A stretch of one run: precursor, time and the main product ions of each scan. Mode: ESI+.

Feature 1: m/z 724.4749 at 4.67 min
mass/charge | rel. int.
95.0556 | 5
101.0331 | 4
104.0759 | 5
129.0397 | 5
146.0887 | 5
147.0902 | 5
184.0499 | 5
215.1138 | 5
239.8953 | 4
267.1611 | 6
310.2578 | 14
311.2676 | 8
355.2049 | 5
431.7176 | 5
437.1843 | 100
438.1870 | 31
439.1796 | 7
518.7783 | 5

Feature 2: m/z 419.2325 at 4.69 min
mass/charge | rel. int.
91.0162 | 11
98.9511 | 23
113.8842 | 14
134.9770 | 10
154.9798 | 10
161.0631 | 10
163.0577 | 11
179.1281 | 12
184.9518 | 8
186.1027 | 13
231.9499 | 9
255.0751 | 13
281.0956 | 9
295.0676 | 9
301.1673 | 8
305.3042 | 10
413.4675 | 9
419.2302 | 100

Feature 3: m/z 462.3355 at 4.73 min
mass/charge | rel. int.
55.9246 | 14
143.9529 | 11
151.1253 | 15
181.8875 | 12
186.0864 | 12
227.8802 | 13
253.2543 | 13
264.2485 | 23
264.2854 | 12
265.2521 | 12
278.2695 | 15
279.9201 | 12
282.2637 | 100
283.2660 | 25
290.9669 | 13
313.1806 | 12
316.0474 | 12
331.9814 | 12

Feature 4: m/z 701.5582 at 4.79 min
mass/charge | rel. int.
103.0256 | 8
130.0513 | 10
132.9562 | 8
184.0501 | 100
185.0534 | 19
198.9565 | 8
206.0777 | 8
229.1032 | 8
247.9024 | 10
264.2542 | 9
286.2577 | 27
290.2821 | 8
371.1729 | 9
436.9126 | 9
437.1952 | 8
439.2177 | 8
475.9128 | 9
516.8826 | 8

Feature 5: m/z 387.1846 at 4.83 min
mass/charge | rel. int.
66.0439 | 12
83.0115 | 13
84.0057 | 14
89.9134 | 16
90.0643 | 12
115.0522 | 12
174.9927 | 100
175.9966 | 15
176.9924 | 12
191.9633 | 12
216.0976 | 12
228.0302 | 12
231.0619 | 14
235.0851 | 13
275.0519 | 17
324.1963 | 12
331.1194 | 48
331.1560 | 13

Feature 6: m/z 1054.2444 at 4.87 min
mass/charge | rel. int.
145.9950 | 5
147.0455 | 8
259.8857 | 5
261.1122 | 13
278.1600 | 6
341.1312 | 8
358.1606 | 100
358.2201 | 6
359.1654 | 20
360.1686 | 8
372.1823 | 5
437.1926 | 11
437.2370 | 7
438.1977 | 9
471.2500 | 13
585.3364 | 7
760.9205 | 7
1054.2483 | 6

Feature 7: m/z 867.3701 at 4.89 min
mass/charge | rel. int.
120.9793 | 1
159.0691 | 1
164.0952 | 1
239.1107 | 1
243.1767 | 2
250.1426 | 2
260.7646 | 1
271.7188 | 1
368.2184 | 1
390.1579 | 1
437.1802 | 4
438.1885 | 2
452.9558 | 1
453.1607 | 100
454.1628 | 42
455.1630 | 14
456.1629 | 5
806.6011 | 1

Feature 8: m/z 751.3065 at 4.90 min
mass/charge | rel. int.
91.0162 | 2
103.0237 | 2
129.0849 | 3
169.1149 | 2
184.0514 | 7
184.0811 | 2
337.0929 | 11
337.2187 | 5
338.2226 | 2
348.1773 | 2
361.2666 | 3
365.2526 | 2
437.0494 | 2
437.1867 | 100
437.7412 | 2
438.1899 | 33
439.1886 | 3
439.1943 | 5

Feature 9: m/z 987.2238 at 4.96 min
mass/charge | rel. int.
168.1776 | 13
217.0603 | 14
358.1600 | 100
358.2464 | 19
359.1659 | 23
361.2856 | 11
390.1384 | 12
437.1923 | 12
471.2505 | 24
571.4033 | 14
574.2623 | 14
575.2687 | 20
576.2834 | 16
584.3356 | 13
689.3137 | 11
742.6996 | 11
801.9279 | 11
922.0087 | 21

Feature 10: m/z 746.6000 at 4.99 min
mass/charge | rel. int.
184.0504 | 100
185.0492 | 27
186.0537 | 17
199.0464 | 16
217.0954 | 22
332.2997 | 20
337.1231 | 19
361.2554 | 16
415.2041 | 53
431.3666 | 17
436.8257 | 16
437.1834 | 94
473.0422 | 17
502.3298 | 16
688.1555 | 17
711.1224 | 15
744.5929 | 16
746.6036 | 84

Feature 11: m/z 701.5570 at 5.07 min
mass/charge | rel. int.
97.0691 | 11
119.0547 | 21
124.9666 | 18
135.0626 | 11
184.0503 | 100
185.0531 | 28
215.1286 | 11
264.2546 | 18
265.0133 | 11
286.2523 | 15
288.2626 | 13
319.1762 | 13
341.9625 | 11
378.2542 | 13
430.1704 | 12
437.1934 | 23
438.1921 | 21
472.2387 | 12

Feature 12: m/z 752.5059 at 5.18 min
mass/charge | rel. int.
104.1003 | 4
184.0486 | 9
311.2487 | 5
335.2072 | 6
337.0916 | 31
338.2930 | 19
339.2957 | 8
361.2586 | 4
389.2929 | 7
436.1793 | 5
437.1854 | 100
437.2500 | 8
438.1901 | 36
438.2604 | 5
439.0432 | 5
507.2340 | 4
543.3113 | 4
566.3236 | 4

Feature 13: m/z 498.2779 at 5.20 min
mass/charge | rel. int.
104.0720 | 14
109.0683 | 15
139.0781 | 14
183.0936 | 15
184.0514 | 58
185.9836 | 14
189.7852 | 14
236.1138 | 13
270.0568 | 14
271.0967 | 14
272.2781 | 18
311.2453 | 15
313.2592 | 100
314.2627 | 34
330.2634 | 13
361.2622 | 23
438.1868 | 20
495.5628 | 16

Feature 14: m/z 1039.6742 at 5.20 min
mass/charge | rel. int.
104.0746 | 15
185.0574 | 8
302.2898 | 8
366.1692 | 9
437.1862 | 11
483.2448 | 8
520.3320 | 100
520.4043 | 8
521.3411 | 24
522.3846 | 11
542.3194 | 46
543.3215 | 16
544.3192 | 13
544.3656 | 10
545.3310 | 11
566.3143 | 11
567.3189 | 9
624.2695 | 13

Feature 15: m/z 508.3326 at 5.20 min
mass/charge | rel. int.
86.0560 | 11
104.0740 | 10
109.0662 | 9
124.9733 | 13
133.0390 | 10
149.9033 | 11
162.9689 | 11
172.9923 | 12
179.0830 | 10
183.0129 | 9
184.0494 | 100
189.1449 | 10
197.0907 | 11
272.2830 | 9
338.2595 | 9
353.1400 | 15
437.1826 | 10
456.1732 | 10

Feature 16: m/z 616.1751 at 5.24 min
mass/charge | rel. int.
84.0075 | 10
104.0727 | 14
110.0381 | 10
225.2229 | 11
249.1124 | 11
313.2616 | 12
337.0925 | 11
339.2795 | 24
341.2788 | 11
368.9321 | 11
433.1232 | 12
437.1821 | 27
448.0234 | 11
498.2493 | 10
530.2056 | 10
557.2702 | 13
558.1608 | 20
616.1730 | 100

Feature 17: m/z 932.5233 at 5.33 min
mass/charge | rel. int.
104.0778 | 11
120.0491 | 11
130.0330 | 11
169.1068 | 10
184.0465 | 22
216.0417 | 12
318.0787 | 11
326.3613 | 10
339.2747 | 34
454.2775 | 11
457.7485 | 11
459.2391 | 18
464.3990 | 11
518.3165 | 100
519.3149 | 33
520.3134 | 11
568.2604 | 11
592.3482 | 12

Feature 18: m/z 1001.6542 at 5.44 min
mass/charge | rel. int.
184.0505 | 52
184.0817 | 3
185.0539 | 3
339.2776 | 15
340.2786 | 4
462.2907 | 10
480.3021 | 33
481.3045 | 8
482.3030 | 3
502.2811 | 4
504.3410 | 7
522.3492 | 100
523.3511 | 35
524.2812 | 3
524.3556 | 12
525.2844 | 5
544.3315 | 8
568.2616 | 3

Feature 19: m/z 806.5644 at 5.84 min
mass/charge | rel. int.
98.9472 | 4
135.8563 | 4
140.0388 | 4
146.9580 | 6
162.9333 | 4
184.0499 | 100
184.0917 | 4
185.0551 | 10
186.0621 | 4
465.2250 | 5
482.3098 | 5
580.3923 | 5
623.4957 | 9
624.4930 | 5
725.5545 | 4
747.4973 | 7
749.4791 | 4
806.5670 | 16

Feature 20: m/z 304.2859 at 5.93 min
mass/charge | rel. int.
77.9925 | 8
79.9704 | 9
80.0093 | 35
81.0167 | 13
107.0137 | 12
108.0302 | 8
117.0379 | 11
133.0733 | 7
143.0573 | 8
148.9941 | 8
178.0547 | 8
201.0683 | 7
203.1515 | 7
212.2164 | 9
237.7999 | 10
273.9157 | 7
300.6914 | 8
304.2850 | 100

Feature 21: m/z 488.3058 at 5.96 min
mass/charge | rel. int.
120.9329 | 9
176.8392 | 5
176.9681 | 34
177.0034 | 5
194.9836 | 7
219.1532 | 11
226.1370 | 6
226.2315 | 7
246.9709 | 5
365.2935 | 15
427.2491 | 14
428.2536 | 8
445.2611 | 100
445.9394 | 5
446.2635 | 32
447.2667 | 6
472.3979 | 13
488.3017 | 6

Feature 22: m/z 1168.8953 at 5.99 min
mass/charge | rel. int.
120.9969 | 5
144.1081 | 5
184.0496 | 76
185.0561 | 10
245.0780 | 5
364.2474 | 5
479.2108 | 5
570.4595 | 4
610.1755 | 5
702.5477 | 6
703.5729 | 100
703.6550 | 11
703.7090 | 5
704.5743 | 39
705.5811 | 12
725.5552 | 6
768.5630 | 5
806.5635 | 7

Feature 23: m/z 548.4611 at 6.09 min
mass/charge | rel. int.
98.9511 | 8
102.0570 | 8
106.0530 | 12
184.0468 | 13
219.1532 | 67
220.1544 | 18
231.0695 | 9
270.2624 | 100
271.2655 | 27
275.2563 | 8
291.2211 | 9
322.1840 | 8
376.3812 | 20
376.4207 | 11
394.3919 | 13
530.3928 | 17
546.4310 | 13
548.4620 | 96

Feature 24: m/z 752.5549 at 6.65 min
mass/charge | rel. int.
120.9318 | 10
124.0562 | 10
147.0878 | 14
163.9790 | 14
184.0516 | 100
185.0564 | 17
186.0556 | 13
283.2519 | 12
337.2626 | 23
361.2612 | 29
363.2784 | 11
389.2938 | 36
390.2975 | 19
392.2834 | 10
542.4750 | 11
570.5002 | 10
613.5491 | 33
693.4486 | 10

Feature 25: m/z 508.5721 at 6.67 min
mass/charge | rel. int.
68.9592 | 7
89.0180 | 7
95.0517 | 10
124.0540 | 6
165.9853 | 6
167.0515 | 7
197.0654 | 8
240.2514 | 6
242.2645 | 10
248.1135 | 6
255.2560 | 6
256.2468 | 10
284.2798 | 9
285.2975 | 7
357.3776 | 7
459.3840 | 7
506.5289 | 9
508.5752 | 100

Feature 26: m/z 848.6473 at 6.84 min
mass/charge | rel. int.
124.9706 | 5
132.9244 | 5
146.9543 | 15
153.1267 | 5
161.0558 | 5
171.1119 | 4
184.0499 | 100
388.3660 | 6
509.3185 | 6
509.4980 | 5
665.5818 | 6
780.5359 | 9
787.5470 | 6
789.5690 | 5
844.6127 | 12
845.6174 | 27
846.6151 | 25
848.6442 | 13

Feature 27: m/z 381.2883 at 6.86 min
mass/charge | rel. int.
46.0031 | 83
81.0304 | 80
91.0182 | 61
98.9909 | 100
109.0688 | 84
156.1531 | 73
189.9333 | 72
197.0573 | 80
214.2269 | 89
235.9246 | 61
242.2660 | 57
243.2825 | 60
254.1174 | 80
287.1749 | 66
305.0373 | 72
310.2993 | 60
338.1683 | 59
379.2178 | 84

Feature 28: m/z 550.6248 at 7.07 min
mass/charge | rel. int.
100.0781 | 7
106.0512 | 7
234.0970 | 10
236.2485 | 8
256.2500 | 10
270.2509 | 8
277.1602 | 7
296.2681 | 7
307.0929 | 8
313.1663 | 12
363.1561 | 17
382.2514 | 7
489.5059 | 7
497.2747 | 13
548.5618 | 9
548.5794 | 7
548.6001 | 13
550.6227 | 100

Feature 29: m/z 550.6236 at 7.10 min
mass/charge | rel. int.
66.8825 | 7
102.0312 | 8
212.2168 | 7
251.0307 | 8
263.1636 | 10
282.2706 | 11
284.2715 | 9
289.1256 | 8
313.1721 | 8
363.1623 | 23
364.1641 | 11
419.2212 | 15
448.4409 | 8
497.2714 | 40
508.5334 | 9
534.5549 | 8
542.8323 | 9
550.6229 | 100

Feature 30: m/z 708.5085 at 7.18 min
mass/charge | rel. int.
164.0061 | 6
184.0498 | 66
185.0537 | 19
233.1627 | 5
439.2043 | 6
495.2623 | 49
496.2662 | 17
551.3239 | 100
552.3325 | 50
607.3857 | 90
608.3882 | 29
609.4033 | 17
639.4811 | 6
663.4491 | 94
664.4513 | 50
665.4461 | 9
665.4909 | 9
667.2269 | 7

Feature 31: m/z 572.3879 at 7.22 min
mass/charge | rel. int.
89.0256 | 11
133.0545 | 23
133.0727 | 22
202.1171 | 13
221.0267 | 12
221.1154 | 12
230.1066 | 13
248.1100 | 28
266.1212 | 26
270.2600 | 19
348.1253 | 20
381.3378 | 12
400.2352 | 23
404.4303 | 15
460.2555 | 20
512.3627 | 38
569.4483 | 19
572.3878 | 100

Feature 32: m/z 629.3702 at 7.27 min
mass/charge | rel. int.
130.0358 | 5
135.0859 | 5
149.1013 | 6
210.0647 | 5
243.1308 | 5
285.0029 | 5
307.2429 | 5
345.1541 | 5
347.1922 | 6
384.3221 | 5
496.2542 | 9
497.2534 | 7
514.4465 | 5
553.3435 | 9
572.1045 | 6
614.4956 | 6
627.5790 | 5
629.3679 | 100

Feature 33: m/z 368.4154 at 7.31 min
mass/charge | rel. int.
98.0613 | 5
110.0781 | 4
131.8882 | 4
150.9866 | 5
165.0880 | 5
195.1227 | 6
216.1510 | 4
236.1113 | 4
266.1156 | 6
266.2518 | 4
275.9802 | 4
283.3074 | 5
286.1656 | 4
286.2463 | 4
327.1717 | 5
353.3502 | 7
366.7067 | 4
368.4159 | 100

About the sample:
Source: Homo sapiens
Acquired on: maXis
Preparation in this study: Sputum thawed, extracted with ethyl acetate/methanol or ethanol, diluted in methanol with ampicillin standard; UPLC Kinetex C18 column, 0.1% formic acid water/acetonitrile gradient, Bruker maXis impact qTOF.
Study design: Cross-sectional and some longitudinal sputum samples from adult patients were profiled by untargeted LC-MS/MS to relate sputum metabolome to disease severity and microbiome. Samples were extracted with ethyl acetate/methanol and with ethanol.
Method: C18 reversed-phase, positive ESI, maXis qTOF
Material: sputum
Study: Cross Sectional CF Sputum Samples
Keywords: cystic fibrosis, sputum
